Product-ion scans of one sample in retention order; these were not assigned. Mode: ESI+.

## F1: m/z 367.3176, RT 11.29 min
[
365.3023;978
367.3175;10000
]

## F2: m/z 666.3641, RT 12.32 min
[
102.0551;2072
124.0673;2664
133.0719;7378
146.0482;1771
149.0790;6235
177.0928;3757
199.1039;1935
249.0831;2402
293.1070;2471
513.3398;3818
557.3611;1965
558.3669;1527
658.6998;3972
659.0322;3638
659.3719;3484
664.3769;9580
664.7133;10000
666.3616;1541
]

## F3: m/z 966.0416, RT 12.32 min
[
133.0703;5408
134.0741;1528
149.0786;791
155.0805;922
177.0929;4656
199.0978;1810
221.1141;2146
243.1234;1680
249.0847;2075
293.1063;1784
309.1624;775
353.1873;1117
397.2100;808
513.3392;2510
514.3451;1431
557.3605;3723
558.3619;1713
966.0392;10000
]

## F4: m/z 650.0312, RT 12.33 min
[
102.0544;2782
124.0666;4410
133.0698;8404
146.0475;4551
149.0785;8370
155.0802;2412
177.0911;8197
249.0829;4813
293.1041;5032
513.3335;5688
555.2695;2605
555.6014;2258
557.3563;3355
558.3632;2630
644.0204;5991
644.3540;6066
644.6907;3122
650.0302;10000
]

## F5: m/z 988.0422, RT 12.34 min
[
133.0709;10000
146.0768;2001
149.0778;2715
175.0773;1910
177.0910;7617
199.1026;1938
221.1125;4387
243.1254;1305
249.0821;1635
265.1336;1787
293.1050;2286
309.1581;1429
513.3353;3774
514.3392;2144
557.3564;6519
558.3587;3730
559.3666;1495
988.0417;6406
]

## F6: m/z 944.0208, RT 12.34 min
[
124.0668;667
133.0694;3796
146.0746;762
149.0783;892
155.0799;772
177.0911;3057
199.1004;1472
221.1129;1682
243.1220;619
249.0829;1362
279.0921;568
293.1037;1181
353.1743;568
513.3354;2793
514.3400;703
557.3558;2783
558.3621;1242
944.0222;10000
]

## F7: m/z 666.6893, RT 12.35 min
[
102.0542;1141
124.0657;1799
133.0701;4854
146.0467;1648
149.0780;3711
155.0801;1680
177.0903;3269
249.0818;1843
293.1057;2137
513.3345;2046
557.3531;1379
658.6968;2379
659.0302;2876
659.3621;1545
664.3678;6875
664.7045;10000
665.0372;4871
666.6954;1169
]

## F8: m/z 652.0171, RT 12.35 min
[
102.0542;2017
124.0645;1781
133.0697;5845
146.0768;1577
149.0781;4802
155.0806;1685
177.0911;3767
249.0829;2971
279.0901;1537
293.1040;3022
513.3338;2632
555.5997;1613
644.0190;2888
644.3526;2922
644.6895;2272
649.6962;10000
650.0316;9087
650.3655;4802
]

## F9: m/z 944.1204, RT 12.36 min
[
124.0788;398
133.0838;3518
134.0878;420
149.0948;1418
155.0974;795
177.1101;2866
199.1228;748
221.1363;1693
233.0988;459
249.1087;882
265.1603;500
293.1341;895
353.2126;469
513.3896;1825
514.3925;541
557.4141;2603
558.4183;1110
944.1235;10000
]

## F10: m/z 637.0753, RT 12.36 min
[
102.0648;2362
124.0795;3279
133.0838;9429
146.0623;5044
149.0943;10000
155.0954;3284
177.1107;5278
221.1343;3237
249.1084;6021
293.1358;5830
513.3893;5220
540.6484;5034
629.4122;5923
629.7444;6147
630.0809;4893
635.0888;9600
635.4213;8389
637.0746;2756
]

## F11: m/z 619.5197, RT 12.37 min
[
99.0424;1354
133.0842;3848
146.0632;2827
149.0934;3914
150.0975;1420
177.1099;1469
221.1349;1917
249.1106;4961
293.1341;2347
300.1815;1288
305.8607;2041
323.2503;1572
464.9342;1572
513.3903;3149
514.3901;1321
525.9733;2019
557.4147;1577
619.5203;10000
]

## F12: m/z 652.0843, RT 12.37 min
[
124.0779;1832
133.0838;6953
146.0620;4443
146.0913;1527
149.0940;5654
155.0969;1581
177.1092;3752
249.1099;2257
293.1366;3706
513.3911;2761
555.6574;1661
557.4146;2126
644.0912;3940
644.4241;5356
645.0854;1520
649.7645;8359
650.0993;10000
650.4362;6152
]

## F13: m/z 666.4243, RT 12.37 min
[
133.0833;6509
146.0616;2849
146.0898;1901
149.0938;5151
155.0971;2483
165.0879;1771
177.1085;3040
249.1085;2291
293.1373;1746
349.8900;2031
513.3926;3010
557.4176;2136
658.7650;2737
659.1003;3572
659.4318;2260
664.4374;5537
664.7753;10000
666.4250;2378
]

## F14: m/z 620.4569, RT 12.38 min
[
133.0937;10000
146.0723;6945
146.1017;2488
149.1047;8039
155.1059;3015
177.1221;5978
221.1479;2492
249.1268;6410
293.1554;7612
323.2726;4087
513.4232;3832
526.0119;4581
526.3427;5547
557.4564;2478
614.7803;6242
615.1179;7456
615.4525;4884
620.4568;5224
]

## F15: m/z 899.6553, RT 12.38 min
[
124.0884;372
133.0933;2688
145.0571;508
146.1010;374
149.1036;1285
155.1072;586
175.1053;502
177.1221;2479
199.1368;734
221.1513;1226
249.1269;869
279.2344;370
293.1580;760
513.4247;2002
514.4299;797
557.4522;2549
558.4582;1279
899.6553;10000
]

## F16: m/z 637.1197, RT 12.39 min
[
99.0488;2026
102.0724;2690
124.0874;1880
133.0934;7412
146.0725;4204
146.1026;1694
149.1055;10000
155.1066;2496
177.1219;5278
249.1272;4075
293.1561;3904
513.4230;1696
540.6876;2111
629.4546;2517
629.7921;2959
630.1229;1763
635.1329;4753
635.4655;4021
]

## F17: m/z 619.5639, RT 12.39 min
[
99.0491;2083
102.0731;2087
124.0879;1951
133.0936;5195
145.0579;2258
146.0725;5659
149.1049;8569
177.1224;2710
249.1251;5518
291.2071;1658
293.1564;5195
379.2595;1727
464.9608;2074
513.4236;4573
514.4252;1692
526.0067;2025
557.4500;1754
619.5656;10000
]

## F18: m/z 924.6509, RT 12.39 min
[
133.0935;2788
149.1043;1147
155.1078;432
175.1068;621
177.1226;2817
199.1362;695
221.1514;1219
249.1274;650
293.1553;698
513.4264;1549
514.4285;522
557.4547;1996
558.4570;1057
921.6710;7964
922.1740;10000
922.6742;6909
924.6509;1218
]

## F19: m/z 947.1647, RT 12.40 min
[
133.0932;3079
146.0998;538
149.1046;1523
155.1075;535
177.1226;3159
199.1365;653
221.1509;1547
249.1273;1022
265.1798;685
293.1567;706
513.4229;2184
557.4542;2426
558.4581;1790
943.6837;8555
944.1878;10000
944.6891;7412
945.1917;3889
947.1710;878
]

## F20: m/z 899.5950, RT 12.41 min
[
133.0850;3323
149.0944;1445
155.0973;753
175.0955;366
177.1104;2847
199.1228;538
221.1365;1171
243.1488;321
249.1105;909
265.1617;479
273.1090;312
279.2108;375
293.1374;844
513.3914;1781
514.3918;808
557.4166;2438
558.4206;908
899.5961;10000
]

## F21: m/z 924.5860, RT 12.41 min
[
133.0836;2483
149.0939;1554
155.0977;479
166.0858;419
177.1100;2620
199.1214;638
221.1353;1154
249.1093;950
293.1353;770
513.3894;1796
514.3916;710
557.4151;2957
558.4180;789
921.6067;9595
922.1077;10000
922.6091;7197
924.5859;1377
]

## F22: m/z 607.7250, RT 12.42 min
[
124.0781;2859
133.0838;10000
146.0630;8716
149.0937;8018
177.1087;6035
249.1102;7471
250.1146;2590
293.1345;7593
456.2674;2286
511.2996;7222
511.9628;3237
513.3902;5161
514.3954;2717
600.0604;8164
600.3953;5889
605.7397;6494
606.0731;2837
607.7194;2465
]

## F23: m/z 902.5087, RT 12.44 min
[
133.0748;2690
149.0837;1359
155.0858;736
177.0977;2915
199.1090;434
221.1203;1193
249.0929;885
265.1430;445
293.1147;794
513.3540;2202
514.3555;778
557.3774;2847
558.3805;1158
899.5324;9951
900.0347;10000
900.5346;6997
902.5074;1354
]

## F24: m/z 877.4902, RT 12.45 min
[
133.0705;3206
145.0317;298
149.0788;2009
155.0805;682
175.0764;460
177.0917;3076
199.1021;698
219.0977;294
221.1132;1514
249.0839;849
265.1331;310
279.1812;312
293.1054;1187
513.3369;2074
514.3394;937
557.3583;2932
558.3615;966
877.4916;10000
]

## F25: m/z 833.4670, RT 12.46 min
[
133.0704;1683
146.0767;300
149.0792;1267
155.0807;540
175.0767;312
177.0918;1787
199.1018;412
221.1127;750
249.0832;638
265.1327;280
293.1047;803
513.3366;770
514.3406;437
557.3564;1462
558.3615;443
824.9528;285
825.4542;313
833.4698;10000
]

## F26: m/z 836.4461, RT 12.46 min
[
133.0706;2896
149.0785;1511
155.0803;567
177.0924;2065
199.1015;468
221.1133;743
249.0839;1014
293.1047;900
513.3365;1361
514.3392;404
557.3563;1536
558.3591;745
833.4692;10000
833.9709;9390
834.4715;6162
836.4451;1260
]

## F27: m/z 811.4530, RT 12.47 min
[
124.0683;510
133.0699;2168
146.0445;493
149.0782;1492
155.0804;1094
163.0937;457
166.0701;440
175.0772;527
177.0920;1394
221.1137;1057
249.0842;828
293.1029;1306
513.3371;928
514.3380;649
557.3566;1125
558.3637;471
802.9381;484
811.4571;10000
]

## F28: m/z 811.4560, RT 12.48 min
[
99.0322;366
133.0701;2654
145.0322;371
149.0788;1693
155.0801;703
175.0771;353
177.0916;2238
199.1018;458
221.1124;744
247.0678;477
249.0841;1133
293.1048;1051
513.3348;1498
514.3372;539
557.3558;1360
558.3592;619
803.4408;401
811.4565;10000
]

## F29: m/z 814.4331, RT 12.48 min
[
133.0701;1989
149.0790;1790
155.0795;491
175.0749;434
177.0915;1907
221.1108;755
249.0828;1154
293.1049;834
513.3358;941
514.3411;463
557.3558;1401
558.3608;571
802.9454;424
811.4564;10000
811.9601;9302
812.4602;5571
814.4367;1093
]

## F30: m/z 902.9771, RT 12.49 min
[
133.0699;3560
146.0772;800
149.0779;1729
177.0913;2708
199.1022;784
221.1111;1300
243.1249;778
249.0838;903
293.1035;1166
513.3353;1776
514.3406;965
557.3565;2876
558.3622;1392
899.5018;8184
900.0007;10000
900.5013;5312
901.0046;3145
902.9849;1285
]

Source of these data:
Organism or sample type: Homo sapiens
MS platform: maXis
Study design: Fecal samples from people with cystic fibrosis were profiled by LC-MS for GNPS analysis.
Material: feces
Clinical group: cystic fibrosis
Dataset: CF Fecal study
Repository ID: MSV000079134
